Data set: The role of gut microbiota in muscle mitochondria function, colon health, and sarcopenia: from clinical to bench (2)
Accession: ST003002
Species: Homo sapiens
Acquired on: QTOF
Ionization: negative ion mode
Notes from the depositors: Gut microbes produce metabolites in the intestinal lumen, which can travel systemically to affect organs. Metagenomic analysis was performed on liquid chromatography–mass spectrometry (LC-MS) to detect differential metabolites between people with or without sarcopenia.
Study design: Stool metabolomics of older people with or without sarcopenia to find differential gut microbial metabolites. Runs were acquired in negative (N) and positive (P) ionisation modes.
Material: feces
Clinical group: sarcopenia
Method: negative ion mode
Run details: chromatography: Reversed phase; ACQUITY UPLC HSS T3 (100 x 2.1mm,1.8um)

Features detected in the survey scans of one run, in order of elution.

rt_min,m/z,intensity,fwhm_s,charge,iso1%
0.84,277.094,5.4e2,3,-,-
0.84,459.171,5.4e2,2,-,-
0.84,195.033,5.4e2,3,-,-
0.84,115.040,5.3e2,10,-,-
0.84,303.070,5.2e2,3,-,-
0.84,243.098,5.2e2,3,-,-
0.84,206.048,5.1e2,2,-,-
0.84,517.176,5.1e2,2,-,-
0.84,309.082,4.9e2,3,-,-
0.84,205.035,4.7e2,3,-,-
0.84,337.076,4.6e2,3,-,-
0.84,470.151,4.5e2,2,-,-
0.84,204.052,4.2e2,2,-,-
0.84,157.014,4.1e2,2,-,-
0.84,541.136,4.1e2,4,-,-
0.84,296.082,4.1e2,2,-,-
0.84,302.089,4.0e2,3,-,-
0.84,307.102,4.0e2,2,-,-
0.84,57.035,3.9e2,6,-,-
0.84,83.050,3.7e2,3,-,-
0.84,300.117,3.7e2,2,-,-
0.84,265.055,3.6e2,2,-,-
0.84,325.112,3.6e2,3,-,-
0.84,359.154,3.4e2,2,-,-
0.84,330.124,2.8e2,2,-,-
0.84,434.131,2.4e2,2,-,-
0.85,305.086,1.2e3,4,-,-
0.85,197.013,1.2e3,3,-,-
0.85,129.020,1.1e3,3,-,-
0.85,435.127,1.1e3,3,-,-
0.85,317.097,1.1e3,3,-,-
0.85,231.052,1.1e3,3,-,-
0.85,218.066,1.0e3,3,-,-
0.85,391.099,1.0e3,2,-,-
0.85,216.051,9.2e2,3,-,-
0.85,242.067,9.2e2,3,-,-
0.85,167.002,9.0e2,4,-,-
0.85,245.071,8.9e2,3,-,-
0.85,261.008,8.9e2,3,-,-
0.85,267.018,8.5e2,4,-,-
